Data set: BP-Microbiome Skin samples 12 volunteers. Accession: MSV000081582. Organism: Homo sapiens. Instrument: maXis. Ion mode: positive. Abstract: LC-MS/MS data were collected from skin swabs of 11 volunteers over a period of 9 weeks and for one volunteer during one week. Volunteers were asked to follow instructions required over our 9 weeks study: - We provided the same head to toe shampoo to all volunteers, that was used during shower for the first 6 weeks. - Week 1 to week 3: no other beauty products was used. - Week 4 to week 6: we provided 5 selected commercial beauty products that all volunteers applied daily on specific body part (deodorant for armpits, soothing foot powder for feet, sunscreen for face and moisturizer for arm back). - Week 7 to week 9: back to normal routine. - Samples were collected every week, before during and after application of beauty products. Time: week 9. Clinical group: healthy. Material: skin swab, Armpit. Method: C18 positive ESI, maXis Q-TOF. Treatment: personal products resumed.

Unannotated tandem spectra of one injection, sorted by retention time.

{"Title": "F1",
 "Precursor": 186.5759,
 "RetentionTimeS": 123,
 "m_z": [129.995, 153.852, 163.012, 165.049, 166.063, 169.122, 175.067, 185.029],
 "y": [281, 83, 529, 463, 1000, 554, 430, 579]}

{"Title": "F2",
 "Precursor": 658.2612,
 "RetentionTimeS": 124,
 "m_z": [252.043, 257.142, 277.054, 279.125, 295.114, 297.145, 298.148, 383.126, 383.204, 385.202, 424.145, 596.263, 656.275, 658.266],
 "y": [216, 199, 196, 203, 196, 289, 219, 259, 223, 259, 203, 209, 395, 1000]}

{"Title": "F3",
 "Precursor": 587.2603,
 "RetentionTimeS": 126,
 "m_z": [147.079, 166.010, 173.011, 183.040, 239.025, 257.151, 268.101, 287.059, 311.138, 313.115, 329.112, 353.074, 450.177, 587.261],
 "y": [276, 290, 285, 425, 294, 290, 519, 313, 280, 374, 374, 290, 360, 1000]}

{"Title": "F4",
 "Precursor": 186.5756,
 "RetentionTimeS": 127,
 "m_z": [97.064, 123.083, 141.125, 151.049, 154.010, 156.035, 160.026, 166.064, 169.091, 174.049, 175.066, 176.021, 176.047],
 "y": [517, 390, 441, 534, 347, 483, 458, 1000, 322, 483, 466, 424, 407]}

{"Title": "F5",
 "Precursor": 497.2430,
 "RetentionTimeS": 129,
 "m_z": [193.106, 195.047, 223.094, 228.131, 239.123, 283.148, 297.140, 299.082, 299.140, 301.127, 357.052, 376.131, 457.160, 477.249],
 "y": [289, 322, 436, 409, 235, 208, 1000, 369, 443, 530, 436, 383, 349, 302]}

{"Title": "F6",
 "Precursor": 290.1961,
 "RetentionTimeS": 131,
 "m_z": [85.029, 123.061, 139.038, 145.050, 164.044, 165.054, 176.055, 196.070, 207.063, 218.051, 250.944, 251.099, 288.280, 290.197],
 "y": [69, 87, 179, 157, 85, 118, 82, 60, 63, 81, 81, 66, 61, 1000]}

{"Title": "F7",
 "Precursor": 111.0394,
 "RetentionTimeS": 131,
 "m_z": [87.003, 96.008, 97.006, 98.898, 99.963, 100.009, 100.030, 100.118],
 "y": [1000, 463, 299, 142, 366, 515, 418, 104]}

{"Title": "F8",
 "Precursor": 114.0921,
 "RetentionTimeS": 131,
 "m_z": [114.091],
 "y": [1000]}

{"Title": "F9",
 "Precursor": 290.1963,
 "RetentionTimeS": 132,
 "m_z": [85.029, 113.069, 124.122, 136.024, 139.040, 140.067, 145.050, 162.110, 180.039, 204.125, 207.061, 248.049, 261.026, 290.197],
 "y": [182, 175, 142, 134, 289, 142, 390, 134, 162, 268, 134, 167, 137, 1000]}

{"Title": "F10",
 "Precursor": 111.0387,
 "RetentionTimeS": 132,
 "m_z": [79.021, 83.036, 88.023, 99.012, 100.112, 105.016, 109.032],
 "y": [733, 175, 508, 1000, 308, 433, 725]}

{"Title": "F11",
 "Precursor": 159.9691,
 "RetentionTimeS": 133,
 "m_z": [87.051, 97.967, 115.077, 116.148, 124.929, 125.987, 131.977, 140.955, 141.955, 143.071, 159.970],
 "y": [687, 492, 343, 433, 328, 1000, 880, 657, 582, 537, 731]}

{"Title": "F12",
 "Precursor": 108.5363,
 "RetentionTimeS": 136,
 "m_z": [87.002, 89.013, 89.959, 100.036],
 "y": [928, 1000, 696, 753]}

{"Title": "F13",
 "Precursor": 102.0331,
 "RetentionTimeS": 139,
 "m_z": [79.014, 88.021, 97.031],
 "y": [225, 1000, 513]}

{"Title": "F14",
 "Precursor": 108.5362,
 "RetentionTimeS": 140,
 "m_z": [87.003, 97.517, 98.511, 98.622, 99.011],
 "y": [389, 383, 1000, 123, 407]}

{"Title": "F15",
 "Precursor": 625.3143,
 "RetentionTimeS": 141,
 "m_z": [170.041, 241.061, 284.123, 288.161, 291.950, 312.998, 340.125, 378.150, 465.134, 506.213, 517.118, 533.079, 564.139, 625.315],
 "y": [122, 146, 150, 118, 163, 122, 142, 120, 150, 137, 122, 137, 205, 1000]}

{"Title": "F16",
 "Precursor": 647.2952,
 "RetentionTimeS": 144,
 "m_z": [328.152, 391.171, 406.034, 449.136, 460.012, 491.239, 544.888, 587.023, 591.051, 591.293, 595.123, 610.099, 628.128, 647.297],
 "y": [238, 268, 169, 199, 184, 172, 192, 268, 199, 172, 222, 188, 169, 1000]}

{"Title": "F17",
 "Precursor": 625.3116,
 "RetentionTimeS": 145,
 "m_z": [281.108, 325.099, 356.144, 362.168, 379.020, 397.210, 403.123, 457.980, 572.263, 579.308, 581.324, 622.014, 623.070, 625.316],
 "y": [179, 279, 218, 207, 189, 214, 186, 175, 189, 232, 193, 286, 236, 1000]}

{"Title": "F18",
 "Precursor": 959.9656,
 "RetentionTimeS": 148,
 "m_z": [183.060, 245.143, 357.195, 367.087, 458.878, 495.133, 640.268, 760.999, 783.388, 839.116, 911.710, 958.090, 958.151, 959.969],
 "y": [359, 281, 562, 373, 294, 320, 359, 327, 412, 307, 359, 412, 294, 1000]}

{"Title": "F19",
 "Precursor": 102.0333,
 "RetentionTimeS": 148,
 "m_z": [79.018, 79.520, 88.023, 88.040, 89.219, 89.591, 90.521, 98.568, 99.529],
 "y": [1000, 474, 833, 579, 140, 395, 526, 211, 553]}

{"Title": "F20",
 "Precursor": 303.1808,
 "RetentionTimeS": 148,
 "m_z": [90.974, 111.112, 113.060, 137.107, 190.052, 201.121, 203.119, 205.082, 246.880, 267.122, 267.154, 282.249, 284.870, 287.113],
 "y": [562, 575, 788, 587, 550, 1000, 788, 638, 650, 688, 712, 763, 562, 587]}

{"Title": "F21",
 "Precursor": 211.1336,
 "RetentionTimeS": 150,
 "m_z": [87.043, 99.043, 131.919, 167.075, 171.071, 180.076, 182.894, 193.158, 194.132, 194.218, 195.120, 211.135],
 "y": [432, 496, 198, 423, 522, 351, 54, 567, 532, 117, 1000, 504]}

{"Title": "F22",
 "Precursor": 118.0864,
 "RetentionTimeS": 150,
 "m_z": [113.963, 118.086],
 "y": [256, 1000]}

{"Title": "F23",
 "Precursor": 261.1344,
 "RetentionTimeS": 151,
 "m_z": [111.040, 123.079, 159.097, 174.019, 187.093, 192.107, 194.939, 197.177, 221.067, 243.117, 245.140],
 "y": [426, 1000, 347, 291, 347, 248, 362, 199, 354, 730, 277]}

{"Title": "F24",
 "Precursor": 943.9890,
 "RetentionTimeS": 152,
 "m_z": [163.075, 293.119, 314.040, 367.190, 432.815, 452.906, 508.618, 633.990, 686.239, 865.428, 896.337, 940.883, 941.017, 943.999],
 "y": [222, 250, 246, 270, 194, 258, 179, 187, 187, 202, 266, 187, 294, 1000]}

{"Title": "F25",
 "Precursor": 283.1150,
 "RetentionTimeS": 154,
 "m_z": [97.993, 138.044, 193.122, 198.967, 206.128, 215.000, 225.078, 251.086, 255.159, 262.103, 267.199, 269.218, 281.131],
 "y": [500, 806, 792, 1000, 862, 583, 639, 695, 875, 875, 722, 472, 820]}

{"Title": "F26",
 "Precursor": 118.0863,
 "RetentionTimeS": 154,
 "m_z": [117.976, 118.086, 118.179],
 "y": [198, 1000, 47]}

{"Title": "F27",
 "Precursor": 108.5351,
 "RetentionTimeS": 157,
 "m_z": [87.002, 97.515, 98.511, 105.014],
 "y": [424, 763, 1000, 610]}

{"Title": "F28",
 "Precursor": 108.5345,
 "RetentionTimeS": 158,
 "m_z": [90.946, 98.511, 106.859],
 "y": [538, 1000, 353]}

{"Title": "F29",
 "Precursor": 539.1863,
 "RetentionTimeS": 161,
 "m_z": [175.046, 175.083, 195.103, 252.098, 270.132, 271.098, 319.201, 332.035, 363.209, 365.086, 388.244, 411.202, 421.162, 539.186],
 "y": [120, 161, 136, 186, 161, 140, 149, 127, 122, 120, 136, 127, 131, 1000]}

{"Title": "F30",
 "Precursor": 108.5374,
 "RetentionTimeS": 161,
 "m_z": [86.508, 87.004, 89.503, 96.006, 97.511, 98.512, 106.541],
 "y": [248, 531, 189, 284, 270, 1000, 86]}

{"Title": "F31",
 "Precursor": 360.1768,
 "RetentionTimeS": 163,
 "m_z": [139.055, 163.075, 164.085, 164.837, 181.043, 193.088, 207.108, 231.146, 323.223, 325.206, 340.220, 342.071, 342.126, 358.299],
 "y": [613, 1000, 412, 546, 403, 386, 521, 445, 353, 378, 361, 454, 428, 605]}

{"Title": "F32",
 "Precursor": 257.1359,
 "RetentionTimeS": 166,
 "m_z": [133.105, 141.161, 176.171, 181.120, 192.107, 194.018, 194.956, 211.049, 223.097, 238.046, 239.053, 239.132, 239.152, 257.134],
 "y": [163, 174, 142, 195, 145, 117, 195, 202, 220, 184, 209, 188, 142, 1000]}

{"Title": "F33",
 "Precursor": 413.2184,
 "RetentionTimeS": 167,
 "m_z": [99.981, 154.082, 204.072, 211.077, 242.139, 255.131, 297.094, 310.089, 313.161, 314.168, 345.207, 391.107, 403.231, 413.216],
 "y": [520, 457, 472, 496, 504, 599, 536, 504, 984, 788, 480, 543, 472, 1000]}

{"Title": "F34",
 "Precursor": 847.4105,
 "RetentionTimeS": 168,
 "m_z": [205.079, 245.937, 250.900, 321.920, 446.159, 448.176, 499.189, 550.280, 665.332, 686.854, 747.409, 807.991, 827.442, 847.410],
 "y": [142, 126, 131, 147, 145, 128, 135, 135, 142, 135, 172, 218, 156, 1000]}

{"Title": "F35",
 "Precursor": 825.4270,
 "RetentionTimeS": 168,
 "m_z": [237.077, 242.099, 253.119, 263.899, 273.100, 275.827, 365.090, 581.301, 583.181, 607.284, 643.168, 683.129, 705.168, 825.436],
 "y": [238, 227, 187, 267, 297, 220, 319, 194, 198, 198, 190, 245, 216, 1000]}

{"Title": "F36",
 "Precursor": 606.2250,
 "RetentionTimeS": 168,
 "m_z": [165.108, 213.087, 250.120, 337.133, 351.008, 369.124, 392.001, 397.135, 443.147, 543.154, 550.434, 584.492, 603.230, 606.227],
 "y": [666, 605, 617, 703, 617, 703, 593, 593, 642, 703, 654, 703, 889, 1000]}

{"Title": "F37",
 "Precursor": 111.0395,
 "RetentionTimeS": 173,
 "m_z": [79.019, 88.024, 96.009, 98.930, 99.013],
 "y": [451, 1000, 474, 105, 519]}

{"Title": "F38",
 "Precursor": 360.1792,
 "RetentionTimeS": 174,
 "m_z": [105.034, 116.003, 116.071, 136.066, 145.082, 157.983, 163.078, 163.103, 164.074, 167.068, 261.096, 309.110, 328.120, 345.140],
 "y": [1000, 362, 707, 354, 354, 500, 914, 336, 552, 526, 345, 491, 345, 457]}

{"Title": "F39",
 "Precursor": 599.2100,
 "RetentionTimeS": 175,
 "m_z": [167.067, 181.086, 182.088, 202.055, 205.048, 212.101, 218.072, 249.113, 268.149, 315.133, 343.116, 384.091, 559.157, 599.207],
 "y": [246, 291, 256, 305, 1000, 286, 246, 251, 291, 291, 251, 296, 266, 852]}

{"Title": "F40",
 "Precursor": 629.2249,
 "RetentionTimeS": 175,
 "m_z": [205.050, 232.120, 246.124, 275.029, 292.181, 299.150, 312.039, 323.162, 341.108, 370.213, 407.120, 501.777, 627.367, 629.222],
 "y": [441, 469, 487, 532, 514, 532, 441, 478, 487, 478, 613, 487, 1000, 775]}

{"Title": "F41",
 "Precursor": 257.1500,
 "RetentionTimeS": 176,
 "m_z": [80.035, 107.067, 111.080, 112.083, 128.111, 129.064, 146.949, 159.102, 181.172, 210.973, 239.148, 240.126, 240.154, 257.152],
 "y": [274, 298, 1000, 548, 380, 567, 308, 303, 312, 336, 471, 322, 293, 880]}

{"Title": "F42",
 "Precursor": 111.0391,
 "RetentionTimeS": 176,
 "m_z": [87.002, 88.022, 99.011, 100.032],
 "y": [779, 1000, 740, 325]}

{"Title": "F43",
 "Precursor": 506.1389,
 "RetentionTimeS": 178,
 "m_z": [149.133, 171.110, 209.155, 209.175, 227.039, 228.197, 233.057, 311.119, 314.970, 315.179, 365.079, 369.124, 462.915, 506.132],
 "y": [652, 474, 695, 579, 495, 505, 484, 516, 537, 663, 568, 474, 474, 1000]}

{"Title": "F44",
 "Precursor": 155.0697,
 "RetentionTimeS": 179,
 "m_z": [78.876, 85.063, 98.960, 109.103, 113.969, 127.075, 127.114, 128.080, 135.031, 135.945, 155.072],
 "y": [287, 923, 298, 398, 365, 1000, 94, 276, 249, 365, 867]}

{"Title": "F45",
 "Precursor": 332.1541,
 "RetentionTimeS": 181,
 "m_z": [99.043, 131.085, 137.081, 148.963, 149.062, 150.064, 183.079, 184.127, 203.110, 237.098, 239.071, 277.133, 281.181, 316.012],
 "y": [303, 268, 281, 417, 1000, 329, 232, 246, 276, 232, 232, 276, 228, 303]}

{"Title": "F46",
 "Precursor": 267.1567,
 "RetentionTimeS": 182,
 "m_z": [99.045, 151.096, 164.013, 203.028, 205.084, 208.948, 213.153, 219.103, 221.115, 225.225, 249.115, 249.137, 250.138, 267.155],
 "y": [72, 162, 85, 141, 156, 119, 149, 114, 117, 16, 159, 103, 127, 1000]}

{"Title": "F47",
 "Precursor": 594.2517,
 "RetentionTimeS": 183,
 "m_z": [121.100, 153.042, 165.059, 167.071, 169.996, 181.049, 197.082, 198.089, 219.124, 229.114, 287.055, 345.214, 532.835, 565.133],
 "y": [513, 496, 445, 1000, 538, 445, 580, 479, 428, 479, 496, 849, 681, 479]}

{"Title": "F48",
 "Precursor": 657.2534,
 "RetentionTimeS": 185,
 "m_z": [118.033, 126.053, 140.097, 153.065, 213.092, 228.107, 247.104, 273.107, 285.129, 316.122, 477.189, 478.191, 479.184, 657.244],
 "y": [571, 985, 526, 895, 617, 722, 481, 947, 902, 932, 1000, 819, 511, 571]}

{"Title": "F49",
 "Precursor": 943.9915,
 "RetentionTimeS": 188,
 "m_z": [269.978, 308.111, 581.238, 589.180, 611.179, 691.315, 703.864, 766.432, 848.059, 852.726, 857.184, 860.791, 873.746, 943.980],
 "y": [139, 145, 136, 150, 148, 181, 134, 145, 136, 145, 187, 153, 159, 1000]}

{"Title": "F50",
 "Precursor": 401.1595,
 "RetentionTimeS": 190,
 "m_z": [145.063, 158.070, 167.070, 213.054, 233.099, 249.052, 259.077, 261.103, 273.054, 330.112, 337.101, 353.113, 383.148, 384.145],
 "y": [562, 623, 535, 570, 807, 526, 605, 579, 623, 965, 781, 544, 1000, 737]}

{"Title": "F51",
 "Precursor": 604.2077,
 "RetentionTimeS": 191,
 "m_z": [120.111, 181.049, 185.982, 217.089, 247.086, 298.010, 301.141, 308.167, 383.086, 407.064, 431.125, 442.146, 561.227, 600.337],
 "y": [740, 896, 688, 714, 753, 831, 701, 714, 935, 688, 1000, 766, 675, 883]}

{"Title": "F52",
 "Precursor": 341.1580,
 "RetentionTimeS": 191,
 "m_z": [163.073, 183.082, 183.103, 209.046, 273.094, 281.171, 291.098, 298.106, 304.097, 322.316, 325.084, 325.762, 339.143, 341.159],
 "y": [496, 229, 174, 178, 148, 161, 233, 178, 275, 212, 203, 191, 148, 1000]}

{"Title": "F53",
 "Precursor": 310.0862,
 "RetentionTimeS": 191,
 "m_z": [101.057, 102.061, 121.030, 127.085, 156.057, 164.080, 188.040, 223.120, 235.101, 237.111, 269.058, 290.176, 291.101, 310.086],
 "y": [706, 800, 880, 706, 506, 466, 1000, 773, 493, 533, 706, 720, 453, 773]}

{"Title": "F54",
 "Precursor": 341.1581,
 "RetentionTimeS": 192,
 "m_z": [105.036, 138.039, 142.048, 153.055, 162.196, 163.073, 171.100, 211.100, 263.185, 264.083, 307.149, 313.128, 319.055, 341.159],
 "y": [316, 326, 254, 228, 280, 306, 280, 311, 280, 373, 285, 249, 244, 1000]}

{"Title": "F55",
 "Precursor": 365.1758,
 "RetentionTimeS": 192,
 "m_z": [127.087, 130.051, 162.024, 179.053, 211.089, 214.045, 232.096, 233.082, 245.068, 270.122, 273.123, 291.176, 331.173, 363.031],
 "y": [500, 726, 1000, 750, 631, 488, 690, 571, 536, 964, 869, 500, 631, 798]}

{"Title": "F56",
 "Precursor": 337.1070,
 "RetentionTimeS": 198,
 "m_z": [111.040, 154.102, 172.933, 181.131, 182.125, 209.115, 213.087, 228.134, 258.102, 283.152, 284.155, 301.169, 302.165, 337.108],
 "y": [216, 273, 265, 229, 245, 220, 269, 245, 233, 1000, 253, 245, 241, 555]}

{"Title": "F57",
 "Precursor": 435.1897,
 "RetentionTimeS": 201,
 "m_z": [124.036, 133.061, 139.053, 181.054, 182.053, 223.100, 245.168, 258.159, 281.105, 311.165, 375.214, 419.214, 421.002, 435.185],
 "y": [400, 758, 417, 425, 375, 433, 425, 550, 408, 425, 650, 542, 408, 1000]}

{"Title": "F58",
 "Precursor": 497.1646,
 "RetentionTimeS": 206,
 "m_z": [107.051, 114.009, 151.040, 169.050, 214.106, 233.080, 261.129, 279.137, 295.080, 297.147, 316.161, 387.065, 436.885, 464.144],
 "y": [345, 437, 1000, 305, 325, 411, 310, 320, 335, 584, 310, 279, 360, 284]}

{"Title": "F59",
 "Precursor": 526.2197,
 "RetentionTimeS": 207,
 "m_z": [101.061, 123.052, 137.060, 181.050, 186.077, 325.095, 337.133, 353.945, 355.124, 366.170, 372.078, 457.266, 482.118, 507.099],
 "y": [410, 388, 331, 1000, 353, 432, 374, 360, 381, 475, 475, 388, 367, 417]}

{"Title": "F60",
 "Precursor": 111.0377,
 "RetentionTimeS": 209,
 "m_z": [79.017, 87.002, 87.104, 90.949, 94.031, 96.012, 97.026, 99.957, 100.030, 101.087, 106.102],
 "y": [511, 1000, 117, 277, 416, 635, 489, 153, 606, 66, 131]}

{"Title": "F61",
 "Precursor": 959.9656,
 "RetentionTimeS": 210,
 "m_z": [138.909, 322.969, 420.268, 450.253, 468.781, 473.869, 494.678, 548.249, 629.055, 724.198, 728.114, 910.750, 958.008, 959.963],
 "y": [787, 1000, 720, 680, 760, 747, 747, 827, 773, 733, 773, 894, 680, 760]}

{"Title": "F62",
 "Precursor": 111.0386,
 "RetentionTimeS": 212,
 "m_z": [86.366, 90.523, 98.510, 99.013, 99.582, 99.613, 99.691, 105.016, 108.518],
 "y": [165, 368, 1000, 421, 188, 181, 384, 602, 421]}

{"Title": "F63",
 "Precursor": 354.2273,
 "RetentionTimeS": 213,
 "m_z": [120.091, 123.046, 177.088, 193.122, 194.127, 197.127, 211.135, 212.136, 289.229, 290.149, 292.154, 311.933, 314.089, 354.230],
 "y": [166, 136, 122, 644, 163, 163, 443, 158, 163, 201, 141, 136, 125, 1000]}

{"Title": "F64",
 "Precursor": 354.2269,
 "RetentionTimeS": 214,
 "m_z": [98.974, 114.065, 193.122, 211.139, 211.248, 212.142, 213.107, 243.180, 258.859, 277.179, 288.925, 311.242, 345.211, 354.224],
 "y": [308, 423, 583, 397, 321, 327, 391, 333, 308, 327, 391, 378, 436, 1000]}

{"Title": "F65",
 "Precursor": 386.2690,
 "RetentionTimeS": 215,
 "m_z": [129.054, 141.028, 155.110, 196.131, 208.139, 227.180, 254.937, 261.020, 287.207, 318.888, 339.202, 370.263, 384.282, 386.270],
 "y": [180, 280, 238, 207, 218, 249, 295, 184, 172, 215, 188, 207, 222, 1000]}

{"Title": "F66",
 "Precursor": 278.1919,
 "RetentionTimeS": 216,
 "m_z": [103.984, 124.080, 133.102, 149.094, 166.077, 191.086, 202.915, 208.911, 223.091, 233.127, 241.221, 278.195],
 "y": [536, 409, 627, 436, 400, 509, 509, 464, 364, 409, 345, 1000]}

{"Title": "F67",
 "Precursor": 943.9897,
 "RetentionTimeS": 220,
 "m_z": [137.065, 207.096, 309.159, 339.121, 525.109, 559.199, 622.025, 762.234, 826.684, 844.030, 923.501, 931.237, 940.944, 943.984],
 "y": [223, 237, 279, 242, 293, 242, 228, 298, 293, 223, 288, 228, 298, 1000]}

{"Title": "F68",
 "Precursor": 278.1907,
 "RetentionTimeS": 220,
 "m_z": [117.076, 191.086, 192.093, 205.082, 233.127, 235.116, 238.942, 241.082, 259.144, 262.081, 278.192],
 "y": [571, 286, 571, 482, 286, 384, 402, 420, 303, 393, 1000]}

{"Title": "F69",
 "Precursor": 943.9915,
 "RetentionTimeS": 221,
 "m_z": [142.086, 291.105, 313.128, 319.172, 343.886, 346.268, 442.270, 451.173, 580.180, 607.215, 622.149, 798.516, 831.206, 943.982],
 "y": [325, 383, 351, 312, 390, 409, 357, 312, 312, 357, 377, 325, 357, 1000]}

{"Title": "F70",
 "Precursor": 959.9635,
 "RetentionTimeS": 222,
 "m_z": [156.087, 259.090, 269.088, 309.079, 326.139, 345.152, 449.221, 509.201, 617.269, 737.461, 802.031, 803.884, 916.753, 959.962],
 "y": [463, 504, 431, 463, 406, 423, 439, 406, 521, 618, 431, 406, 423, 1000]}

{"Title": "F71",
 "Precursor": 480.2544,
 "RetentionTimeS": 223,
 "m_z": [85.105, 125.076, 167.070, 180.082, 205.086, 235.095, 261.121, 282.156, 283.167, 293.082, 301.189, 327.220, 437.160, 442.145],
 "y": [674, 489, 1000, 504, 437, 570, 459, 563, 696, 467, 563, 489, 452, 467]}

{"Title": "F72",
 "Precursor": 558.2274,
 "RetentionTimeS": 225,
 "m_z": [85.026, 106.037, 133.093, 139.050, 140.068, 153.052, 167.073, 197.088, 241.141, 258.134, 333.173, 337.107, 461.125, 554.939],
 "y": [260, 229, 368, 229, 1000, 211, 273, 238, 309, 251, 238, 229, 224, 296]}

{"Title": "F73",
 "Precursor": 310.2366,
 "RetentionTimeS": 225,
 "m_z": [76.023, 83.085, 109.063, 144.105, 155.113, 177.128, 179.047, 189.127, 234.157, 247.073, 258.322, 258.783, 293.230, 310.240],
 "y": [513, 416, 496, 425, 540, 628, 770, 646, 487, 920, 602, 522, 593, 1000]}

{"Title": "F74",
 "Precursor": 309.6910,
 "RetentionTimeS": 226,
 "m_z": [76.024, 116.018, 127.112, 144.013, 162.022, 178.121, 179.046, 182.104, 209.020, 214.109, 233.884, 266.145, 276.865, 301.189],
 "y": [503, 400, 348, 355, 342, 355, 1000, 374, 394, 406, 381, 361, 374, 335]}

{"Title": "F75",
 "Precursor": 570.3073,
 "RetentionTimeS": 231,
 "m_z": [156.097, 256.221, 258.994, 280.908, 316.118, 331.123, 393.175, 394.312, 412.321, 432.273, 454.332, 473.337, 510.288, 570.311],
 "y": [531, 708, 637, 549, 558, 496, 620, 531, 637, 487, 620, 504, 602, 1000]}

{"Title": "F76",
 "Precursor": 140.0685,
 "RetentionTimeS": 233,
 "m_z": [97.991, 102.970, 104.965, 120.979, 121.976],
 "y": [549, 1000, 531, 274, 381]}

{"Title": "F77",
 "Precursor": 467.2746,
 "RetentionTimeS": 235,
 "m_z": [127.085, 139.048, 171.102, 173.129, 176.116, 183.133, 189.137, 315.193, 402.110, 417.201, 429.200, 465.138, 465.262, 467.270],
 "y": [303, 476, 338, 407, 352, 317, 400, 331, 310, 462, 331, 331, 324, 1000]}

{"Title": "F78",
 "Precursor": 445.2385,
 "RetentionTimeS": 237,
 "m_z": [111.045, 125.094, 127.076, 133.100, 145.099, 162.026, 191.150, 244.136, 245.124, 247.101, 249.184, 263.079, 399.158, 417.161],
 "y": [866, 911, 717, 747, 896, 970, 911, 717, 732, 762, 821, 791, 776, 1000]}

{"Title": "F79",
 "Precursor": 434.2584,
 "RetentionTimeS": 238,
 "m_z": [113.058, 118.085, 154.077, 167.068, 225.049, 233.133, 267.206, 295.288, 307.167, 313.231, 388.934, 399.208, 400.322, 434.258],
 "y": [636, 505, 515, 576, 434, 495, 525, 465, 465, 525, 565, 646, 465, 1000]}

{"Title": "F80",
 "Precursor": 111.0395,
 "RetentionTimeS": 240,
 "m_z": [79.019, 87.003, 88.022, 91.027, 92.984, 98.030, 99.015, 100.030],
 "y": [684, 921, 460, 1000, 645, 934, 790, 276]}

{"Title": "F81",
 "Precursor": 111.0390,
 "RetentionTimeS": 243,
 "m_z": [77.997, 87.010, 88.027, 97.027, 99.017, 108.013, 108.094],
 "y": [945, 1000, 945, 959, 849, 794, 233]}

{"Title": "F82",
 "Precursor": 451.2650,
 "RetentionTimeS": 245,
 "m_z": [138.140, 147.120, 162.143, 173.118, 175.973, 199.122, 223.094, 310.142, 377.215, 406.314, 417.165, 418.262, 449.282, 451.265],
 "y": [405, 405, 428, 357, 405, 333, 373, 365, 587, 349, 341, 508, 643, 1000]}

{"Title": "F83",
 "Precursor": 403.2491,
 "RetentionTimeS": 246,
 "m_z": [133.102, 199.127, 203.082, 207.176, 235.144, 277.163, 278.216, 301.686, 321.225, 357.240, 365.216, 385.237, 386.233, 403.248],
 "y": [434, 307, 343, 367, 355, 307, 331, 398, 506, 374, 313, 530, 361, 1000]}

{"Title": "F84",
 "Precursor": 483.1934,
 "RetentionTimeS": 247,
 "m_z": [125.058, 142.954, 169.085, 222.124, 265.114, 271.198, 367.222, 413.143, 426.137, 436.242, 447.174, 463.142, 465.194, 483.192],
 "y": [631, 491, 474, 500, 746, 500, 482, 482, 509, 474, 886, 553, 693, 1000]}

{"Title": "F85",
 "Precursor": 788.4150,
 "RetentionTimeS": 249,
 "m_z": [126.977, 175.150, 253.196, 254.199, 271.206, 272.212, 273.212, 288.233, 289.237, 290.241, 293.186, 311.198, 403.224, 754.362],
 "y": [71, 116, 253, 77, 1000, 149, 69, 956, 336, 129, 133, 91, 95, 73]}

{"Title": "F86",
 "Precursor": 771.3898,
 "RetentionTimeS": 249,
 "m_z": [137.058, 171.123, 253.193, 263.169, 271.206, 288.230, 289.236, 293.192, 305.072, 386.702, 403.226, 403.258, 695.344, 759.332],
 "y": [248, 233, 449, 229, 844, 1000, 233, 220, 204, 207, 344, 242, 261, 268]}

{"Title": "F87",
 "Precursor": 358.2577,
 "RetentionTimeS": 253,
 "m_z": [125.099, 145.051, 155.105, 155.172, 163.076, 177.125, 180.076, 224.125, 258.239, 321.182, 324.210, 331.105, 356.076, 358.257],
 "y": [476, 337, 301, 313, 1000, 331, 271, 313, 325, 367, 253, 331, 325, 789]}

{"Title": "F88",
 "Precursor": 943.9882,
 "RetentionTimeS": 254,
 "m_z": [205.999, 271.162, 302.108, 329.068, 435.113, 576.202, 613.265, 674.671, 789.961, 802.211, 895.808, 897.891, 941.334, 943.984],
 "y": [421, 430, 405, 405, 430, 455, 529, 397, 405, 438, 463, 397, 455, 1000]}

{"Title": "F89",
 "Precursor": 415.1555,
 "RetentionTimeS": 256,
 "m_z": [94.070, 95.089, 121.060, 127.116, 133.099, 142.938, 155.071, 159.117, 169.091, 295.056, 300.117, 379.241, 400.247, 415.155],
 "y": [395, 414, 352, 426, 420, 1000, 426, 383, 444, 376, 370, 636, 407, 438]}

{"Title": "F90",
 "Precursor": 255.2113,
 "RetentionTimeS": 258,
 "m_z": [105.034, 133.029, 149.082, 149.118, 151.150, 163.010, 163.079, 186.023, 191.243, 234.005, 237.102, 239.148],
 "y": [326, 417, 375, 76, 250, 243, 1000, 146, 444, 236, 292, 632]}

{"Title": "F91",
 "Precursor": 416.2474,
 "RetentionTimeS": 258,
 "m_z": [99.079, 136.121, 139.074, 149.138, 167.067, 181.049, 241.197, 259.199, 271.185, 277.216, 295.226, 296.228, 383.207, 416.248],
 "y": [655, 382, 776, 679, 648, 382, 394, 333, 339, 527, 515, 333, 333, 1000]}
